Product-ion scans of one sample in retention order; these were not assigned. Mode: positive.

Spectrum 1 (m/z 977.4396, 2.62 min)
m/z,int
659.2881,100
660.3017,2
977.4296,98

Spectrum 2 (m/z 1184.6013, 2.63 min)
m/z,int
119.0848,2
397.2009,4
411.1801,3
531.2728,100
548.2996,15
637.3019,6
654.3327,2
1184.5984,55

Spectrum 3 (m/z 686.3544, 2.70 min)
m/z,int
313.1167,3
369.1768,5
557.2189,2
613.2752,12
645.3229,2
669.3346,100
669.5012,4
686.3599,27

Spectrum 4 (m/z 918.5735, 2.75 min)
m/z,int
282.2787,4
525.1830,4
531.2704,2
581.2451,24
637.3055,100
659.2873,2
918.5804,100

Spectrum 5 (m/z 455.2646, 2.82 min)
m/z,int
59.0604,3
305.1835,7
321.2097,100
339.2317,4
377.2407,4
395.2251,2
395.2523,21
395.2821,2
395.2973,4
414.2617,7

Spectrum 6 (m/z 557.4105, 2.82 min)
m/z,int
89.0619,3
131.0831,2
159.0805,8
160.0844,5
175.0148,3
219.1734,8
484.1901,6
540.2587,100
540.3720,3
540.4229,2
548.9012,14
557.4163,66

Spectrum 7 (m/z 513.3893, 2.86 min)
m/z,int
59.0626,3
89.0585,2
133.0835,4
133.0879,2
177.1117,4
185.0720,1
240.2318,20
328.2026,3
392.7578,2
453.2153,2
457.1643,11
496.3565,6
504.8750,53
513.3937,100

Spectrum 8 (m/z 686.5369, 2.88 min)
m/z,int
119.0821,1
149.0241,9
156.1103,6
177.1093,2
279.1506,3
279.1711,5
330.2848,1
383.2758,1
391.2770,11
391.2996,1
408.3175,1
510.2652,3
510.2955,1
613.2859,5
626.1928,1
626.2988,1
627.3635,3
651.4473,3
669.2986,4
669.3303,23
669.3583,5
669.3787,6
669.5106,15
669.5286,3
669.5734,2
686.5436,100

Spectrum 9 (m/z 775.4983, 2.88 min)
m/z,int
121.0672,2
335.2540,8
715.4525,11
766.9069,12
766.9860,100
775.5095,84

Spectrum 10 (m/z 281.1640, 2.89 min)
m/z,int
84.0874,3
95.0369,3
121.0282,4
122.0363,2
123.0332,6
149.0225,48
150.0255,75
151.0279,100
205.0979,2
206.0897,6
207.0948,13
239.1524,4
281.1677,27

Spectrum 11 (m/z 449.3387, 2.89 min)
m/z,int
59.0613,27
243.0260,13
414.3002,5
432.2877,7
449.3349,100

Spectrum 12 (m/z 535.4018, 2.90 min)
m/z,int
83.0893,2
89.0577,3
119.0873,4
133.0812,2
133.0902,6
256.2911,9
257.3002,13
518.2883,4
526.8862,45
526.9114,8
535.4006,100

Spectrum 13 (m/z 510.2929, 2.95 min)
m/z,int
71.0916,2
85.1051,2
89.0578,2
89.0669,1
104.1084,2
133.0829,10
167.9785,7
177.1126,10
184.0705,7
184.0897,3
283.1635,6
283.1774,11
343.3220,4
449.2414,15
449.2660,5
492.3304,1
493.4012,32
510.2943,100

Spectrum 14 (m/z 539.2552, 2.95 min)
m/z,int
79.0563,1
104.1054,1
107.0479,5
131.0443,1
131.0876,4
159.0790,22
175.0151,7
184.0721,1
231.0701,1
231.0830,3
253.1079,1
253.1191,2
287.1400,1
483.1882,14
483.2153,1
521.3625,2
539.2543,100

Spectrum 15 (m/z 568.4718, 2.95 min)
m/z,int
301.2531,16
449.2413,69
457.1694,10
458.1444,40
458.1680,19
467.1888,10
508.2540,11
508.3145,11
510.2819,100
510.3202,47
551.4530,33

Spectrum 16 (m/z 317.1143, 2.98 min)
m/z,int
59.0667,1
88.1097,3
128.9534,2
256.9642,21
317.1173,100

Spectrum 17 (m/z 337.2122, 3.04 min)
m/z,int
59.0625,100
161.1315,2
225.1466,9
279.0974,7
337.2130,78

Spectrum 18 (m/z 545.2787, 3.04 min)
m/z,int
165.0297,3
183.0415,11
229.0024,26
379.1050,10
433.7954,2
435.1692,100
545.2820,48

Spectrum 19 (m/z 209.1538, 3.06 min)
m/z,int
55.0658,7
77.0359,4
79.0574,18
81.0742,38
91.0561,9
93.0332,19
93.0713,10
95.0844,15
107.0846,5
125.1023,11
135.1153,17
149.0168,18
149.0295,100
167.1311,26
173.1339,26
192.1458,14

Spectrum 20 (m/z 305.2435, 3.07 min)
m/z,int
84.0814,2
91.0528,1
113.0577,1
194.0778,1
222.1321,3
223.2181,10
244.9114,3
245.1196,1
286.9891,1
305.2437,100

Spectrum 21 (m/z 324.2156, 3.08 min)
m/z,int
59.0506,1
99.0453,2
113.0622,2
115.0746,2
149.0211,46
149.1354,5
162.0977,3
205.0791,24
223.1018,4
242.2519,6
266.1695,2
279.0749,3
279.1549,44
289.1710,10
289.2136,1
307.1698,1
307.2342,18
324.2192,100

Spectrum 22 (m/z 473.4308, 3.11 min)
m/z,int
59.0622,100
88.1130,41
127.1063,6
413.2632,33
455.2981,8

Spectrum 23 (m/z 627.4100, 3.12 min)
m/z,int
59.0590,3
59.0652,11
219.1750,100
301.1349,17
302.2722,7
531.3214,9
610.4690,3

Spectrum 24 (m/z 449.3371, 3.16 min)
m/z,int
59.0624,16
104.9914,5
307.2376,2
315.2245,4
367.2795,100
389.2603,31
393.0749,3
449.3347,70

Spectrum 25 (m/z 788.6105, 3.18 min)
m/z,int
309.2097,35
310.2132,17
353.2432,5
383.2361,4
383.2549,10
384.2536,10
401.2545,9
402.2626,7
402.2827,2
443.2665,78
444.2698,100
476.2853,2
635.4912,2
636.5029,15
654.4756,6
654.5030,15
654.5383,3
667.5185,3
668.4942,7
668.5247,7
727.5349,3
727.5613,8
728.5363,48
728.5678,12
729.4451,5
771.5357,4
771.5710,2
771.6038,4

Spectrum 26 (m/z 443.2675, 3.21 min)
m/z,int
309.2100,83
323.2257,98
324.2330,3
341.2381,5
383.2462,34
383.2851,3
443.2685,100

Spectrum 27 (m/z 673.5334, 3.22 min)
m/z,int
329.2434,100
367.2804,18
389.2603,6
673.5323,95

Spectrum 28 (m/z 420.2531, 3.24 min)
m/z,int
89.0596,2
138.0259,2
149.0184,2
171.1453,3
253.1533,2
309.2170,3
310.2143,5
325.0575,4
336.1812,10
338.2009,100
379.2285,24

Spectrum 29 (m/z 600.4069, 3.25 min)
m/z,int
203.1336,2
204.1471,3
219.1743,32
220.1752,44
221.1763,16
221.1893,5
222.1875,5
327.1693,1
415.2555,2
425.3282,5
453.3724,3
481.2166,2
541.3254,2
582.3701,3
583.3863,12
583.4387,4
600.4107,100

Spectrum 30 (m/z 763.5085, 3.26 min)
m/z,int
309.2055,14
383.2451,5
401.2440,8
635.4832,7
653.4997,26
703.4647,6
703.5107,3
704.3806,6
722.4581,5
727.5270,10
727.5485,16
763.5170,100

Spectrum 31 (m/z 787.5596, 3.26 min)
m/z,int
184.0697,6
309.2001,36
383.2277,9
383.2470,3
443.2669,100
443.2898,18
443.3210,20
502.1962,14
503.1883,4
503.2152,7
667.5316,39
727.5266,37
727.5561,49
751.2574,4

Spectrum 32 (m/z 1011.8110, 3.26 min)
m/z,int
309.2108,2
635.5123,3
653.5074,5
667.5128,58
727.5430,17
951.7112,2
951.7700,3
1011.8163,100

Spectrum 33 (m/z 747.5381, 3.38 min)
m/z,int
111.0883,4
111.0961,5
163.1143,8
177.0901,4
177.1036,3
248.1107,3
276.0939,17
276.1132,6
294.1097,6
356.2608,3
382.1493,7
400.1488,12
413.2818,4
414.2524,7
438.2040,18
456.1932,3
506.1763,5
506.1995,23
544.2464,6
562.2520,33
600.3127,12
600.3448,3
618.3168,100
674.3799,42
685.1339,3
730.4237,6
730.4470,22
747.5347,78

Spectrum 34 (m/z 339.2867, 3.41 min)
m/z,int
59.0646,10
102.1326,3
143.1213,6
196.0649,4
256.9659,11
260.9532,6
277.0391,15
279.0561,4
339.2874,100

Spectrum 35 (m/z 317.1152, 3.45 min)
m/z,int
57.0698,1
59.0638,1
145.0914,4
214.9633,1
217.1562,1
233.1941,8
256.9669,34
317.1136,100

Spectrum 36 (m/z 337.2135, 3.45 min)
m/z,int
58.8925,3
59.0622,100
59.0866,3
279.0933,12
337.2134,77

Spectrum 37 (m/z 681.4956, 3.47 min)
m/z,int
89.0586,1
177.1110,4
191.1054,5
341.3461,1
398.2853,1
496.2675,2
607.2355,4
607.2659,5
607.2977,3
608.3881,5
664.4335,2
664.4609,13
672.9794,11
679.3361,4
681.4942,100

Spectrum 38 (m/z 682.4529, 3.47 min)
m/z,int
59.0617,12
89.0586,6
119.0836,18
133.0620,9
133.0840,7
279.1227,3
307.1173,16
411.1736,21
531.2854,75
637.3116,19
637.3438,8
665.3366,100
665.3596,8
665.3829,35
665.4916,15

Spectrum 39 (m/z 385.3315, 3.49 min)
m/z,int
57.0726,1
59.0637,4
81.0656,1
83.0512,1
83.0853,1
88.1150,4
128.9463,1
151.1522,3
156.9725,1
325.2064,1
367.3342,3
368.2395,1
368.3411,3
368.3615,10
368.3841,2
368.4183,1
385.3347,100

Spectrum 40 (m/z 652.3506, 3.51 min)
m/z,int
88.1124,13
262.1667,2
547.3362,1
592.1940,8
652.3557,100

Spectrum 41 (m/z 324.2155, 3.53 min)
m/z,int
149.0226,100
151.1067,7
205.0738,12
205.0862,35
279.1541,79
289.1636,20
289.2579,20
307.1710,20

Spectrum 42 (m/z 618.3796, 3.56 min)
m/z,int
88.1126,14
310.3069,8
601.3924,1
601.4182,4
618.3781,100

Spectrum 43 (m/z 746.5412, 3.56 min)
m/z,int
177.0780,1
177.0888,2
177.1019,4
264.2776,3
413.2462,4
437.1932,2
437.2242,4
728.5134,2
729.3058,8
746.5430,100

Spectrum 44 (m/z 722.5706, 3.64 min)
m/z,int
88.1113,4
413.2651,100
705.5011,3
722.5725,13

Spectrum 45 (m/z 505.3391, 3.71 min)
m/z,int
59.0610,17
59.0764,3
89.0579,4
133.0873,15
177.1127,8
195.1232,4
221.1359,6
261.1515,4
279.1609,1
297.3070,3
338.2128,1
362.2224,7
370.7342,2
488.3746,7
496.8724,55
496.9056,6
503.7656,3
505.3363,100

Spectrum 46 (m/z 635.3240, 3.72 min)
m/z,int
163.1111,2
219.1743,4
223.0487,1
241.1927,1
271.2018,1
279.1155,1
305.0381,1
361.0924,3
411.0779,1
417.1580,1
467.1345,5
523.1992,14
579.2620,22
635.3250,100

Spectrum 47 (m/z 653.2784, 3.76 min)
m/z,int
329.0990,3
369.1898,4
413.2753,3
467.1321,7
468.1356,3
523.2041,3
524.2119,8
541.1420,3
579.2267,2
579.2689,5
580.2615,11
580.2900,4
597.2004,3
597.2220,4
635.3170,12
636.3282,100
653.2828,54

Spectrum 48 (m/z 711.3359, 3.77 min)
m/z,int
59.0602,2
59.0644,1
120.0924,4
301.1382,3
413.2682,2
667.1945,8
694.3680,4
711.3465,100

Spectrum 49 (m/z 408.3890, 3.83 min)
m/z,int
71.0873,3
113.1309,3
149.0230,100
167.0321,13
279.1588,11
391.2834,80
391.3727,2
408.3915,8

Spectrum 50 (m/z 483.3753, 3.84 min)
m/z,int
59.0664,3
85.1026,2
88.1113,2
89.0606,7
133.0835,7
177.1133,4
199.1318,4
274.9359,4
340.1967,2
340.2181,11
459.2872,4
466.3333,6
474.8670,54
483.3750,100

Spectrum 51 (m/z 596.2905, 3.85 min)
m/z,int
211.1269,2
223.0495,7
223.0666,4
271.1948,2
318.1144,12
321.0312,2
411.3849,16
458.3197,4
523.1738,3
523.2059,42
579.2556,43
579.2745,100
579.3862,3
579.4601,10
579.5018,3
596.2884,42

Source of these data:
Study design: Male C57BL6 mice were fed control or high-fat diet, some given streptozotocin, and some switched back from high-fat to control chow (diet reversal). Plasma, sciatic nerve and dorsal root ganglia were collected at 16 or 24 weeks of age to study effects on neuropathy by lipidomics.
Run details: run type: pooled QC
Study: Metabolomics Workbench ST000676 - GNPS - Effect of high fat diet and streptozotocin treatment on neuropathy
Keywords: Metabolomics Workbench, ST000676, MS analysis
